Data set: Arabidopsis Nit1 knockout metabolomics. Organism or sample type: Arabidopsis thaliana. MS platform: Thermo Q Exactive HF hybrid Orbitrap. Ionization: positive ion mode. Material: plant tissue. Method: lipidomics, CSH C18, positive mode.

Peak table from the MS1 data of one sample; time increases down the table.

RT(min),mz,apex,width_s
7.30,598.5202,6.8e5,2
7.31,748.6844,4.3e6,6
7.31,882.6441,3.2e6,3
7.31,620.5772,2.8e6,3
7.31,816.7244,1.6e6,4
7.31,800.7286,1.5e6,6
7.31,765.6908,1.1e6,4
7.31,704.6172,6.5e5,6
7.31,1056.2772,5.9e5,1
7.32,720.6302,6.3e5,4
7.34,805.6844,2.6e6,5
7.34,608.5414,1.8e6,4
7.34,828.7615,6.3e5,5
7.34,214.0743,6.1e5,5
7.35,302.1448,7.0e5,10
7.35,920.7175,9.8e5,3
7.36,898.7354,1.7e6,6
7.36,721.5970,1.1e6,3
7.36,764.6358,7.6e5,3
7.36,475.4307,7.5e5,6
7.36,595.6512,6.0e5,2
7.36,463.4305,5.7e5,3
7.37,508.5459,5.4e6,4
7.37,810.6789,1.8e6,5
7.37,229.1225,9.7e5,3
7.37,627.5507,9.0e5,6
7.37,901.5480,8.1e5,5
7.38,214.1021,1.3e6,7
7.38,216.0947,8.8e5,5
7.39,214.0998,9.5e5,5
7.40,859.6433,3.3e6,3
7.40,814.6331,1.6e6,5
7.40,819.6269,1.4e6,3
7.40,423.2742,7.1e5,4
7.41,710.6669,5.7e6,2
7.41,208.5563,5.4e6,4
7.41,208.0631,4.9e6,4
7.41,859.2530,4.9e6,4
7.41,397.3835,4.2e6,4
7.41,208.3131,4.2e6,4
7.41,833.3165,4.1e6,3
7.41,208.5626,3.3e6,4
7.41,765.6183,3.3e6,3
7.41,883.2521,3.3e6,4
7.41,818.2184,2.4e6,3
7.41,902.3209,2.3e6,2
7.41,817.2178,2.1e6,4
7.41,903.3199,2.1e6,3
7.41,835.1465,1.7e6,2
7.41,285.0101,1.3e6,2
7.41,833.1227,1.3e6,2
7.41,413.8018,1.1e6,2
7.41,835.3130,1.1e6,3
7.41,803.6699,1.1e6,2
7.41,797.6449,1.0e6,2
7.41,888.3029,7.2e5,3
7.43,909.5293,8.0e5,3
7.43,593.2767,7.7e5,4
7.43,405.2799,6.1e5,4
7.43,808.5501,5.2e6,5
7.43,217.8896,4.9e6,4
7.43,217.8964,3.0e6,4
7.43,218.1403,3.0e6,4
7.43,409.3832,2.0e6,6
7.43,218.1471,2.0e6,4
7.43,341.3058,1.7e6,3
7.43,597.5459,1.7e6,4
7.43,313.2744,1.5e6,3
7.43,477.4462,9.4e5,3
7.43,381.3523,9.1e5,2
7.44,162.1491,2.3e6,4
7.44,674.6094,1.9e6,3
7.44,304.2118,1.5e6,4
7.44,162.1534,1.5e6,4
7.44,149.1327,1.4e6,3
7.44,259.2424,1.1e6,5
7.44,463.4307,8.5e5,6
7.45,341.3209,1.8e6,4
7.45,653.5640,1.5e6,3
7.45,217.1954,1.4e6,4
7.45,657.5824,1.4e6,3
7.45,189.1641,1.2e6,2
7.45,191.1797,1.2e6,4
7.45,162.3999,1.1e6,4
7.45,177.1640,9.8e5,3
7.45,162.4041,8.7e5,3
7.45,642.6040,8.5e5,6
7.45,353.3210,7.6e5,2
7.45,339.3051,5.8e5,7
7.45,205.1955,1.1e6,4
7.45,273.2580,1.1e6,2
7.45,327.3054,9.6e5,3
7.45,531.4933,9.6e5,4
7.45,203.1798,8.7e5,4
7.45,543.4935,8.2e5,4
7.45,245.2269,7.8e5,3
7.45,285.2580,7.6e5,2
7.45,163.1483,6.8e5,4
7.45,410.3870,6.1e5,4
7.46,395.3678,1.0e6,6
7.46,675.6133,7.3e5,3
7.46,404.7786,6.1e5,5
7.46,257.2267,5.7e5,4
7.47,747.6813,4.6e6,5
7.48,716.6414,2.9e6,4
7.48,816.7240,1.7e6,3
7.48,1026.7757,8.3e5,3
7.48,821.6800,6.9e5,3
7.48,1000.7586,6.8e5,2
7.48,685.6658,6.7e5,3
7.48,425.8016,6.4e5,4
7.48,723.6040,5.8e5,4
7.50,721.5967,4.3e6,4
7.50,870.6961,2.6e6,3
7.50,763.6765,2.0e6,3
7.50,810.6777,1.8e6,3
7.50,789.6142,1.7e6,4
7.50,798.7136,1.4e6,3
7.50,325.2210,7.1e5,12
7.50,703.6760,6.3e5,3
7.50,575.5042,6.2e5,3
7.50,640.5890,6.1e5,2
7.50,892.2090,5.7e5,7
7.50,822.6820,5.6e5,3
7.51,830.6675,1.1e6,4
7.51,878.2297,6.3e5,4
7.51,803.6697,6.1e5,2
7.52,247.1669,5.8e5,29
7.53,692.6568,1.7e6,4
7.53,714.6387,8.3e5,4
7.53,647.4602,8.3e5,4
7.53,595.4732,6.0e5,4
7.54,646.5933,1.6e6,5
7.54,699.6455,1.3e6,4
7.54,734.6819,1.1e6,4
7.54,740.6421,8.7e5,4
7.55,141.0006,4.2e6,23
7.55,214.1021,1.1e6,6
7.55,599.5564,7.1e5,4
7.56,680.5990,2.7e6,4
7.56,739.6381,1.5e6,4
7.56,634.5935,6.7e5,4
7.57,688.6230,3.3e6,4
7.57,1131.2976,9.7e5,3
7.57,1130.2968,8.4e5,4
7.57,744.5944,7.5e5,4
7.57,878.7074,1.1e6,3
7.57,856.7259,8.6e5,4
7.57,627.5516,6.5e5,5
7.58,747.6821,3.0e6,5
7.59,214.0804,1.5e6,9
7.60,828.7618,6.5e5,5
7.60,805.6849,2.0e6,5
7.60,765.6921,1.2e6,5
7.60,684.6516,1.0e6,5
7.60,436.3426,8.7e5,10
7.61,780.6305,1.7e6,7
7.61,706.6346,7.2e5,4
7.62,413.2669,1.5e6,10
7.62,682.6146,1.1e6,4
7.63,847.6441,2.9e6,5
7.63,844.6053,1.1e6,3
7.63,209.0811,7.9e5,3
7.66,842.6882,4.4e6,4
7.66,854.6612,1.4e6,4
7.66,383.3677,1.2e6,3
7.66,670.6148,7.3e5,3
7.66,653.5878,6.9e5,3
7.66,425.8018,6.8e5,14
7.66,635.5769,6.2e5,3
7.66,872.6170,5.9e5,6
7.66,934.7337,5.8e5,2
7.67,850.6312,5.5e6,4
7.67,413.8019,1.8e6,6
7.67,789.5940,1.7e6,6
7.67,685.6657,1.6e6,6
7.67,737.6220,1.3e6,4
7.67,156.1134,1.3e6,28
7.67,826.5972,1.2e6,6
7.67,425.3782,1.2e6,5
7.67,716.6419,1.0e6,3
7.67,1000.7586,9.3e5,3
7.67,776.6308,7.4e5,4
7.67,808.5501,6.6e5,4
7.67,806.5335,6.1e5,5
7.67,859.6438,5.9e5,4
7.67,861.0709,5.9e5,3
7.67,899.6056,5.6e5,4
7.68,151.0756,4.6e6,4
7.68,192.1631,3.2e6,4
7.68,192.1688,2.2e6,4
7.68,192.4139,2.0e6,4
7.68,192.4195,1.3e6,4
7.68,750.6304,1.1e6,6
7.68,795.6763,1.0e6,2
7.68,669.5605,7.1e5,3
7.68,397.3835,6.3e5,5
7.68,463.3580,5.6e5,2
7.68,766.6521,2.4e6,5
7.68,1130.2971,1.3e6,3
7.68,191.1069,8.4e5,3
7.68,533.4367,5.6e5,3
7.69,772.2742,3.4e6,4
7.69,214.1015,1.3e6,4
7.69,854.6891,8.5e5,2
7.70,908.7174,4.6e6,4
7.70,236.1679,2.1e6,20
7.70,769.4891,1.0e6,5
7.70,407.3678,8.9e5,7
7.70,242.1210,8.1e5,30
7.70,852.6405,6.7e5,4
7.70,663.6078,6.7e5,3
7.70,601.4983,6.6e5,3
7.70,724.6840,6.5e5,4
7.70,886.7359,4.4e6,4
7.70,816.7238,2.3e6,3
7.70,187.0619,1.2e6,56
7.70,751.7123,1.1e6,3
7.70,522.5617,8.8e5,4
7.70,177.1641,7.0e5,6
7.70,772.6139,6.9e5,6
7.70,231.2110,5.7e5,5
7.70,273.2580,5.5e5,6
7.71,892.2450,4.6e6,3
7.71,214.1011,1.2e6,6
7.72,409.3837,7.3e5,5
7.72,448.8411,2.0e6,4
7.72,162.1491,1.5e6,4
7.72,162.1535,1.0e6,4
7.72,191.0706,8.6e5,3
7.72,162.3999,7.5e5,4
7.72,821.6795,5.7e5,5
7.72,463.4303,5.6e5,3
7.72,531.4930,5.6e5,3
7.73,896.6738,1.4e6,4
7.75,669.5376,9.8e5,3
7.75,633.5441,1.4e6,3
7.75,628.5892,6.9e5,4
7.77,800.7292,2.7e6,4
7.77,782.7182,7.4e5,4
7.77,805.6844,1.8e6,5
7.79,392.7785,1.0e6,6
7.80,784.5501,4.8e6,5
7.80,131.1628,1.7e6,2
7.80,749.6241,1.3e6,7
7.80,646.5931,9.9e5,5
7.80,785.6647,9.3e5,3
7.80,722.6457,8.8e5,3
7.80,1186.8224,6.1e5,3
7.80,821.6277,5.7e5,3
7.80,835.6437,2.4e6,3
7.80,830.6885,2.3e6,4
7.80,789.6171,1.3e6,3
7.80,395.3678,8.4e5,11
7.80,436.3425,7.6e5,10
7.80,1164.8399,6.1e5,4
7.82,302.1449,1.1e6,6
7.83,775.6798,6.5e5,5
7.83,150.0269,2.9e6,13
7.83,770.7246,6.2e5,4
7.84,694.6727,5.8e5,5
7.85,787.6008,5.8e5,5
7.86,782.6458,2.7e6,4
7.86,690.6388,1.7e6,4
7.87,397.3835,3.1e6,4
7.87,813.6229,3.0e6,3
7.87,281.1654,9.8e5,29
7.87,685.6654,9.7e5,4
7.87,632.5984,8.4e5,4
7.88,586.5929,2.0e6,3
7.88,680.6565,1.6e6,3
7.88,710.6661,1.6e6,5
7.88,747.6078,1.4e6,5
7.88,854.6652,1.2e6,3
7.88,409.3835,1.2e6,4
7.88,765.6185,8.4e5,4
7.88,1002.7747,7.7e5,3
7.89,715.6403,1.7e6,4
7.89,597.4885,1.3e6,3
7.89,595.4734,1.2e6,3
7.89,551.5556,1.2e6,3
7.89,1032.8418,8.5e5,10
7.89,212.2379,8.0e5,3
7.89,214.0743,6.1e5,25
7.90,423.2894,1.2e6,3
7.90,896.6738,1.0e6,4
7.90,979.3408,8.1e5,4
7.90,732.6481,7.8e5,6
7.90,790.6201,7.4e5,4
7.90,225.0432,7.4e5,4
7.91,784.6620,2.2e6,4
7.91,216.0950,1.3e6,29
7.91,711.6710,8.7e5,6
7.91,915.2556,6.1e5,5
7.92,907.1246,9.3e5,5
7.92,962.3230,7.0e5,3
7.93,227.0606,5.5e6,4
7.93,907.3451,5.0e6,4
7.93,957.2732,4.8e6,4
7.93,907.3666,4.6e6,4
7.93,226.5683,4.4e6,4
7.93,226.8183,3.9e6,4
7.93,227.0678,3.5e6,4
7.93,227.3105,3.0e6,4
7.93,891.2393,2.3e6,4
7.93,227.3176,2.0e6,4
7.93,907.3975,1.7e6,4
7.93,961.2684,1.5e6,5
7.93,214.1021,1.3e6,13
7.93,873.8227,9.1e5,4
7.93,940.5402,8.3e5,4
7.93,963.3209,8.0e5,3
7.94,907.1549,3.5e6,4
7.94,977.3402,1.8e6,4
7.94,976.3366,1.7e6,4
7.94,933.2730,4.0e6,5
7.94,908.1742,1.8e6,2
7.94,789.6175,1.2e6,4
7.94,874.7555,9.9e5,7
7.94,285.0101,8.5e5,4
7.94,380.2800,7.1e5,3
7.95,815.7450,9.6e5,6
7.96,228.1053,9.5e5,28
7.96,816.7484,8.1e5,2
7.97,805.6838,1.3e6,4
7.97,747.6820,1.0e6,4
7.97,650.6243,9.7e5,4
7.97,873.7465,8.7e5,4
7.97,868.7920,6.7e5,8
7.97,1033.8449,6.5e5,4
7.97,1037.7937,6.1e5,4
7.97,149.0206,5.8e5,7
7.97,214.1010,1.1e6,6
7.98,739.6016,7.1e5,3
7.99,842.6655,7.0e5,3
7.99,144.1749,6.1e5,21
7.99,216.9231,6.1e5,5
7.99,226.9517,5.6e5,6
7.99,324.2174,3.3e6,20
7.99,413.2668,1.9e6,6
7.99,636.5725,1.5e6,3
7.99,206.0896,1.3e6,52
7.99,436.3427,8.0e5,6
7.99,279.1528,7.5e5,5
7.99,878.5207,5.6e5,3
8.00,922.7336,2.6e6,4
8.00,900.7516,2.2e6,6
8.00,685.6656,6.7e5,4
8.03,784.6617,2.6e6,3
8.03,862.6932,1.3e6,3
8.03,765.6913,7.2e5,7
8.03,623.6829,6.8e5,4
8.06,669.6154,1.1e6,4
8.06,258.0980,7.9e5,24
8.06,650.5694,6.8e5,5
8.07,712.6821,6.2e5,3
8.08,670.6360,4.5e6,4
8.08,383.3679,2.9e6,4
8.08,663.5339,2.0e6,5
8.08,819.6279,1.7e6,5
8.08,160.6480,1.5e6,4
8.08,160.6523,9.6e5,4
8.08,151.8888,9.3e5,4
8.08,702.6409,7.3e5,4
8.08,160.8988,6.5e5,4
8.08,129.1024,5.9e5,43
8.08,151.8928,5.7e5,4
8.08,830.6891,1.6e6,3
8.08,824.6475,7.3e5,7
8.09,423.3992,1.3e6,5
8.09,844.7041,9.5e5,5
8.09,715.5471,9.1e5,6
8.09,760.6616,8.6e5,4
8.11,214.0994,1.6e6,4
8.11,705.5189,8.4e5,6
8.12,730.6508,2.7e6,9
8.12,749.6245,2.6e6,4
8.12,823.6437,1.5e6,6
8.12,765.6182,1.1e6,5
8.12,835.6441,9.7e5,3
8.12,880.6283,8.2e5,4
8.12,849.6594,7.0e5,4
8.12,790.7085,6.8e5,11
8.12,367.2276,6.3e5,4
8.12,771.6066,5.8e5,3
8.12,761.6646,5.6e5,4
8.14,214.1017,1.2e6,11
8.14,214.0743,6.0e5,18
8.14,708.6304,1.4e6,4
8.15,413.2669,1.6e6,6
8.19,214.0804,1.6e6,7
8.19,226.9517,5.9e5,7
8.19,293.2116,5.7e5,6
8.20,966.2645,4.2e6,4
8.20,710.6462,1.5e6,4
8.22,606.4889,6.3e5,3
8.24,846.2939,5.4e6,3
8.24,597.4886,4.7e6,3
8.24,209.0810,1.5e6,2
8.24,784.5500,1.1e6,4
